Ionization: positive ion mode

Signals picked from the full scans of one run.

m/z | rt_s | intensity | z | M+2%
243.881 | 534 | 5.2e1 | - | -
140.992 | 535 | 8.7e1 | - | -
141.956 | 538 | 4.7e1 | - | -
149.022 | 539 | 9.2e1 | - | -
625.290 | 539 | 4.5e1 | 1 | -
177.052 | 540 | 1.5e2 | - | -
289.288 | 540 | 9.8e1 | - | -
481.663 | 541 | 5.2e1 | - | -
139.986 | 542 | 7.5e1 | - | -
481.661 | 543 | 8.9e1 | 1 | -
149.930 | 544 | 9.5e1 | - | -
186.975 | 544 | 6.5e1 | - | -
158.962 | 544 | 5.3e1 | - | -
482.162 | 549 | 4.8e1 | - | -
141.957 | 552 | 4.8e1 | - | -
482.158 | 555 | 4.8e1 | - | -
178.987 | 556 | 4.8e1 | - | -
655.275 | 560 | 4.4e1 | 1 | -
140.988 | 561 | 1.0e2 | - | -
141.957 | 564 | 5.3e1 | - | -
111.519 | 566 | 5.3e1 | - | -
316.280 | 567 | 7.2e1 | - | -
113.963 | 569 | 4.4e1 | - | -
671.259 | 572 | 4.3e1 | - | -
464.665 | 573 | 9.9e1 | - | -
149.022 | 574 | 5.5e1 | - | -
464.669 | 575 | 9.9e1 | - | -
623.267 | 575 | 5.7e1 | - | -
149.931 | 576 | 9.7e1 | - | -
178.988 | 576 | 4.3e1 | - | -
316.281 | 577 | 5.4e1 | - | -
140.991 | 577 | 8.9e1 | - | -
182.960 | 579 | 7.0e1 | - | -
623.275 | 580 | 7.1e1 | - | -
928.344 | 580 | 7.9e1 | - | -
464.666 | 581 | 1.3e2 | 2 | -
622.271 | 582 | 1.7e2 | - | -
929.357 | 582 | 5.1e1 | - | -
623.269 | 583 | 7.9e1 | - | -
153.125 | 584 | 4.8e1 | - | -
243.880 | 589 | 6.0e1 | - | -
325.232 | 590 | 6.9e1 | - | -
138.977 | 592 | 1.4e2 | - | -
319.296 | 592 | 5.6e1 | - | -
125.966 | 592 | 4.7e1 | - | -
210.192 | 592 | 4.5e1 | - | -
186.977 | 593 | 7.0e1 | - | -
318.297 | 593 | 1.7e2 | 1 | -
318.294 | 594 | 1.8e2 | - | -
191.177 | 594 | 6.6e1 | - | -
114.036 | 595 | 6.6e1 | - | -
101.070 | 596 | 4.6e1 | - | -
253.211 | 596 | 7.0e1 | - | -
142.986 | 596 | 4.2e1 | - | -
178.034 | 599 | 7.3e1 | - | -
337.226 | 599 | 6.9e1 | - | -
111.117 | 600 | 7.3e1 | - | -
186.976 | 600 | 6.1e1 | - | -
753.273 | 601 | 7.7e1 | - | -
191.175 | 601 | 7.1e1 | - | -
1041.302 | 602 | 6.3e1 | - | -
337.230 | 602 | 7.5e1 | 1 | -
1041.054 | 602 | 5.7e1 | - | -
135.118 | 602 | 4.8e1 | - | -
367.139 | 603 | 6.3e1 | 2 | -
199.168 | 603 | 4.2e1 | - | -
111.519 | 604 | 6.2e1 | - | -
1045.054 | 604 | 5.8e1 | - | -
1041.801 | 604 | 4.8e1 | - | -
253.212 | 605 | 1.2e2 | 1 | -
1041.552 | 605 | 6.4e1 | - | -
186.977 | 605 | 6.1e1 | - | -
140.993 | 605 | 8.7e1 | - | -
464.670 | 605 | 7.2e1 | 1 | -
140.954 | 606 | 7.1e1 | - | -
177.052 | 606 | 6.3e1 | - | -
142.989 | 606 | 4.6e1 | - | -
178.989 | 606 | 4.2e1 | - | -
191.177 | 607 | 6.1e1 | - | -
141.981 | 609 | 4.3e1 | - | -
186.979 | 609 | 6.3e1 | - | -
1045.550 | 609 | 5.5e1 | - | -
325.234 | 610 | 5.6e1 | - | -
928.361 | 610 | 4.2e1 | - | -
415.204 | 610 | 4.2e1 | - | -
353.263 | 611 | 4.2e1 | - | -
1045.050 | 612 | 5.6e1 | - | -
518.316 | 613 | 7.5e1 | - | -
140.951 | 613 | 6.8e1 | - | -
114.036 | 613 | 5.8e1 | - | -
140.990 | 614 | 9.8e1 | - | -
149.931 | 614 | 9.2e1 | - | -
253.212 | 615 | 1.1e2 | - | -
623.271 | 615 | 6.1e1 | - | -
928.353 | 618 | 5.8e1 | 1 | -
209.186 | 618 | 4.4e1 | - | -
133.974 | 619 | 4.6e1 | - | -
181.120 | 620 | 4.3e1 | - | -
149.022 | 620 | 6.0e1 | - | -
349.125 | 620 | 4.3e1 | - | -
293.207 | 622 | 8.7e1 | - | -
476.273 | 622 | 7.1e1 | - | -
253.211 | 622 | 5.5e1 | - | -
316.316 | 625 | 1.3e2 | 1 | -
343.222 | 626 | 7.0e1 | - | -
518.318 | 626 | 1.4e2 | 1 | -
476.269 | 626 | 7.2e1 | - | -
182.960 | 629 | 6.7e1 | - | -
623.276 | 632 | 5.1e1 | - | -
476.275 | 633 | 7.1e1 | - | -
140.950 | 636 | 4.7e1 | - | -
622.274 | 636 | 7.8e1 | - | -
476.272 | 638 | 6.1e1 | - | -
140.992 | 638 | 7.9e1 | - | -
343.221 | 641 | 4.5e1 | 1 | -
140.953 | 642 | 6.1e1 | - | -
673.275 | 642 | 4.6e1 | - | -
154.966 | 642 | 5.0e1 | - | -
316.316 | 642 | 4.8e1 | - | -
140.996 | 644 | 7.3e1 | - | -
147.932 | 644 | 9.9e1 | - | -
149.931 | 644 | 9.6e1 | - | -
621.261 | 645 | 5.9e1 | - | -
101.506 | 647 | 1.0e2 | - | -
140.990 | 650 | 9.6e1 | - | -
407.252 | 651 | 5.0e1 | - | -
112.516 | 651 | 4.5e1 | - | -
391.268 | 653 | 5.3e1 | - | -
478.286 | 654 | 5.3e1 | - | -
101.008 | 657 | 8.6e1 | - | -
520.333 | 657 | 8.3e1 | 1 | -
245.876 | 658 | 4.6e1 | - | -
243.881 | 659 | 8.6e1 | - | -
140.995 | 660 | 7.3e1 | - | -
154.964 | 660 | 4.5e1 | - | -
674.294 | 662 | 6.0e1 | - | -
186.976 | 663 | 5.9e1 | 1 | -
391.267 | 663 | 5.4e1 | - | -
458.171 | 663 | 4.7e1 | - | -
673.288 | 664 | 1.7e2 | - | -
672.297 | 664 | 1.4e2 | - | -
145.953 | 665 | 8.2e1 | - | -
140.988 | 666 | 9.9e1 | - | -
149.022 | 666 | 5.0e1 | - | -
689.290 | 667 | 6.0e1 | - | -
705.292 | 667 | 6.8e1 | - | -
149.931 | 668 | 8.9e1 | - | -
686.285 | 668 | 4.3e1 | - | -
529.345 | 669 | 5.1e1 | - | -
753.277 | 670 | 4.2e1 | - | -
674.287 | 670 | 6.6e1 | - | -
140.993 | 671 | 9.0e1 | - | -
705.288 | 672 | 6.5e1 | - | -
397.371 | 672 | 5.7e1 | - | -
627.276 | 672 | 4.3e1 | - | -
529.348 | 673 | 5.1e1 | - | -
353.264 | 673 | 4.3e1 | - | -
447.268 | 674 | 4.8e1 | - | -
705.301 | 675 | 5.7e1 | - | -
527.325 | 675 | 4.9e1 | - | -
409.267 | 675 | 4.6e1 | - | -
627.266 | 675 | 4.4e1 | - | -
408.259 | 676 | 9.6e1 | - | -
689.287 | 676 | 6.5e1 | - | -
391.268 | 677 | 5.9e1 | 1 | -
186.979 | 677 | 6.7e1 | - | -
672.305 | 678 | 1.0e2 | - | -
177.053 | 678 | 6.3e1 | - | -
701.301 | 679 | 5.5e1 | - | -
407.251 | 679 | 5.5e1 | - | -
529.350 | 680 | 4.3e1 | - | -
689.388 | 680 | 5.3e1 | - | -
478.290 | 681 | 1.0e2 | - | -
545.339 | 682 | 5.0e1 | - | -
705.295 | 683 | 5.8e1 | - | -
669.269 | 683 | 5.6e1 | - | -
671.278 | 684 | 4.6e1 | - | -
700.302 | 685 | 5.2e1 | - | -
599.398 | 687 | 4.8e1 | 1 | -
140.950 | 687 | 6.2e1 | - | -
583.410 | 688 | 4.8e1 | - | -
527.325 | 689 | 5.6e1 | - | -
391.270 | 690 | 4.6e1 | - | -
599.412 | 690 | 5.6e1 | - | -
245.878 | 691 | 5.7e1 | - | -
507.260 | 691 | 5.1e1 | - | -
669.281 | 691 | 4.5e1 | - | -
142.988 | 691 | 4.5e1 | - | -
138.978 | 691 | 1.4e2 | - | -
140.989 | 691 | 9.8e1 | - | -
397.377 | 691 | 7.4e1 | - | -
702.301 | 692 | 4.3e1 | - | -
489.255 | 692 | 8.6e1 | - | -
653.247 | 692 | 5.6e1 | - | -
527.332 | 692 | 5.2e1 | - | -
100.010 | 693 | 1.3e2 | - | -
177.051 | 694 | 5.7e1 | - | -
599.403 | 695 | 5.1e1 | - | -
182.960 | 696 | 8.6e1 | - | -
471.242 | 696 | 4.3e1 | - | -
140.994 | 696 | 9.2e1 | - | -
507.267 | 696 | 4.8e1 | - | -
478.291 | 697 | 6.7e1 | - | -
701.307 | 698 | 5.8e1 | - | -
599.400 | 700 | 5.2e1 | - | -
139.985 | 700 | 5.6e1 | - | -
545.341 | 700 | 4.8e1 | - | -
140.994 | 701 | 7.7e1 | - | -
141.980 | 701 | 4.6e1 | - | -
701.295 | 701 | 6.1e1 | - | -
655.272 | 701 | 4.5e1 | - | -
184.983 | 702 | 1.5e2 | - | -
700.295 | 702 | 4.6e1 | - | -
583.407 | 703 | 5.5e1 | - | -
671.267 | 703 | 4.4e1 | - | -
397.373 | 704 | 7.4e1 | - | -
243.881 | 704 | 1.0e2 | - | -
186.976 | 705 | 6.2e1 | - | -
383.255 | 705 | 4.4e1 | - | -
705.273 | 705 | 4.2e1 | - | -
639.270 | 707 | 6.8e1 | 1 | -
145.953 | 707 | 8.1e1 | - | -
186.979 | 708 | 6.7e1 | - | -
397.379 | 709 | 7.8e1 | - | -
140.993 | 709 | 8.3e1 | - | -
154.965 | 709 | 5.5e1 | - | -
454.285 | 710 | 1.1e2 | - | -
113.015 | 710 | 4.5e1 | - | -
141.981 | 710 | 4.3e1 | - | -
112.516 | 710 | 4.3e1 | - | -
583.414 | 710 | 6.2e1 | - | -
489.254 | 711 | 6.4e1 | - | -
583.405 | 713 | 5.2e1 | - | -
600.424 | 714 | 4.8e1 | - | -
397.374 | 714 | 7.3e1 | - | -
186.981 | 714 | 6.5e1 | - | -
428.202 | 714 | 6.5e1 | 2 | -
203.103 | 714 | 4.6e1 | - | -
427.202 | 715 | 9.6e1 | 2 | -
469.270 | 715 | 4.7e1 | - | -
581.406 | 715 | 4.6e1 | - | -
501.349 | 715 | 5.3e1 | - | -
615.411 | 715 | 4.6e1 | - | -
503.335 | 716 | 4.6e1 | - | -
277.175 | 716 | 1.1e2 | - | -
243.880 | 717 | 1.1e2 | - | -
719.298 | 717 | 4.7e1 | - | -
140.989 | 717 | 1.0e2 | - | -
703.279 | 718 | 7.4e1 | - | -
427.705 | 718 | 4.7e1 | - | -
507.266 | 718 | 4.6e1 | - | -
615.400 | 720 | 4.5e1 | - | -
689.281 | 721 | 1.4e2 | 1 | -
721.275 | 721 | 5.6e1 | - | -
397.378 | 722 | 6.7e1 | - | -
705.280 | 723 | 8.3e1 | - | -
454.290 | 723 | 8.2e1 | - | -
427.700 | 723 | 4.7e1 | - | -
425.181 | 724 | 4.3e1 | - | -
522.743 | 724 | 4.4e1 | - | -
844.495 | 724 | 4.3e1 | - | -
111.519 | 725 | 7.9e1 | - | -
719.281 | 725 | 5.1e1 | 1 | -
775.449 | 726 | 6.3e1 | 1 | -
705.266 | 726 | 1.1e2 | 1 | -
844.507 | 726 | 5.4e1 | - | -
616.405 | 726 | 4.4e1 | - | -
849.441 | 727 | 5.8e1 | - | -
501.345 | 727 | 5.1e1 | - | -
583.406 | 727 | 4.3e1 | - | -
677.232 | 727 | 8.4e1 | - | -
454.283 | 727 | 7.8e1 | - | -
723.233 | 728 | 1.2e2 | 1 | -
661.236 | 728 | 5.9e1 | - | -
728.282 | 728 | 5.1e1 | - | -
617.421 | 728 | 4.5e1 | - | -
653.258 | 729 | 7.5e1 | - | -
654.259 | 729 | 5.3e1 | - | -
721.224 | 729 | 1.9e2 | 1 | -
707.219 | 729 | 1.8e2 | 1 | -
671.262 | 729 | 1.4e2 | - | -
642.242 | 729 | 8.2e1 | - | -
522.243 | 729 | 7.7e1 | - | -
735.243 | 729 | 5.6e1 | - | -
140.953 | 729 | 5.4e1 | - | -
678.232 | 729 | 4.8e1 | - | -
425.183 | 729 | 4.4e1 | 2 | -
844.493 | 730 | 4.7e1 | - | -
669.251 | 730 | 1.6e2 | 1 | -
709.227 | 730 | 1.1e2 | 1 | -
409.267 | 730 | 1.0e2 | - | -
719.254 | 730 | 1.0e2 | 1 | -
725.212 | 730 | 6.4e1 | 1 | -
186.979 | 730 | 5.4e1 | - | -
616.414 | 730 | 4.7e1 | - | -
687.258 | 731 | 1.9e2 | 1 | -
703.263 | 731 | 1.4e2 | - | -
686.248 | 731 | 1.1e2 | - | -
685.246 | 731 | 9.8e1 | - | -
641.253 | 731 | 9.6e1 | - | -
670.252 | 731 | 8.0e1 | - | -
724.221 | 731 | 6.2e1 | - | -
454.289 | 731 | 6.1e1 | - | -
699.250 | 731 | 6.1e1 | - | -
600.427 | 731 | 6.0e1 | - | -
643.239 | 731 | 6.0e1 | - | -
408.262 | 731 | 5.6e1 | - | -
731.240 | 731 | 4.9e1 | - | -
681.250 | 731 | 4.8e1 | - | -
715.247 | 731 | 4.7e1 | - | -
849.432 | 731 | 4.3e1 | - | -
397.374 | 731 | 5.5e1 | - | -
501.337 | 731 | 4.8e1 | - | -
719.245 | 732 | 1.1e2 | - | -
523.240 | 732 | 5.1e1 | - | -
683.244 | 732 | 4.3e1 | - | -
655.266 | 732 | 1.6e2 | - | -
697.270 | 732 | 4.4e1 | - | -
616.409 | 733 | 5.1e1 | - | -
708.230 | 733 | 9.1e1 | - | -
757.439 | 733 | 5.0e1 | - | -
653.251 | 734 | 7.7e1 | - | -
617.423 | 734 | 4.4e1 | - | -
427.199 | 734 | 8.9e1 | 2 | -
140.994 | 734 | 8.7e1 | - | -
642.235 | 734 | 8.6e1 | - | -
139.987 | 734 | 8.3e1 | - | -
383.250 | 734 | 7.3e1 | - | -
725.221 | 734 | 6.7e1 | - | -
661.231 | 734 | 6.6e1 | - | -
581.408 | 734 | 5.1e1 | - | -
599.416 | 735 | 1.1e2 | - | -
753.279 | 735 | 5.7e1 | - | -
627.449 | 735 | 4.6e1 | - | -
522.346 | 735 | 4.4e1 | - | -
672.264 | 735 | 9.5e1 | - | -
454.284 | 735 | 7.3e1 | - | -
533.348 | 735 | 5.3e1 | - | -
397.381 | 735 | 4.9e1 | - | -
669.253 | 736 | 1.3e2 | - | -
701.245 | 736 | 1.1e2 | - | -
677.223 | 736 | 9.7e1 | - | -
383.253 | 736 | 7.8e1 | - | -
849.443 | 736 | 5.8e1 | 1 | -
710.224 | 736 | 5.4e1 | - | -
515.329 | 736 | 5.3e1 | 1 | -
469.272 | 736 | 5.2e1 | - | -
461.316 | 736 | 4.6e1 | - | -
715.240 | 736 | 4.5e1 | - | -
140.990 | 736 | 1.1e2 | - | -
614.407 | 736 | 6.0e1 | - | -
791.447 | 736 | 4.3e1 | - | -
704.260 | 737 | 7.4e1 | - | -
531.342 | 737 | 4.9e1 | - | -
615.405 | 738 | 6.6e1 | - | -
522.741 | 738 | 5.3e1 | - | -
678.244 | 738 | 4.6e1 | - | -
701.258 | 739 | 1.1e2 | - | -
706.270 | 739 | 6.8e1 | - | -
627.434 | 739 | 6.2e1 | - | -
186.978 | 739 | 7.6e1 | - | -
735.249 | 739 | 4.8e1 | - | -
555.365 | 739 | 4.4e1 | - | -
645.421 | 739 | 4.4e1 | - | -
677.393 | 739 | 4.2e1 | - | -
145.954 | 740 | 8.8e1 | - | -
408.258 | 740 | 6.0e1 | - | -
936.369 | 740 | 4.7e1 | 1 | -
501.338 | 740 | 4.6e1 | - | -
397.377 | 740 | 4.4e1 | - | -
740.229 | 740 | 4.3e1 | - | -
613.411 | 740 | 8.2e1 | - | -
935.353 | 740 | 5.8e1 | - | -
757.427 | 740 | 4.4e1 | - | -
523.238 | 741 | 4.3e1 | - | -
693.226 | 741 | 6.0e1 | - | -
616.408 | 741 | 5.4e1 | - | -
724.230 | 741 | 4.4e1 | - | -
708.245 | 742 | 9.0e1 | - | -
441.198 | 742 | 4.9e1 | - | -
701.244 | 742 | 7.7e1 | - | -
681.257 | 742 | 4.7e1 | - | -
205.084 | 742 | 4.6e1 | - | -
279.153 | 743 | 9.6e1 | - | -
723.239 | 743 | 9.5e1 | - | -
654.266 | 743 | 5.3e1 | - | -
737.254 | 743 | 4.8e1 | - | -
133.974 | 743 | 4.2e1 | - | -
245.880 | 743 | 4.8e1 | - | -
936.382 | 743 | 4.5e1 | - | -
705.260 | 744 | 1.3e2 | - | -
672.271 | 744 | 1.1e2 | - | -
704.255 | 744 | 6.2e1 | - | -
707.239 | 744 | 1.8e2 | - | -
671.264 | 744 | 1.6e2 | - | -
613.410 | 745 | 8.8e1 | - | -
935.362 | 745 | 6.0e1 | - | -
728.280 | 745 | 5.1e1 | - | -
381.083 | 745 | 4.8e1 | - | -
285.163 | 745 | 5.6e1 | - | -
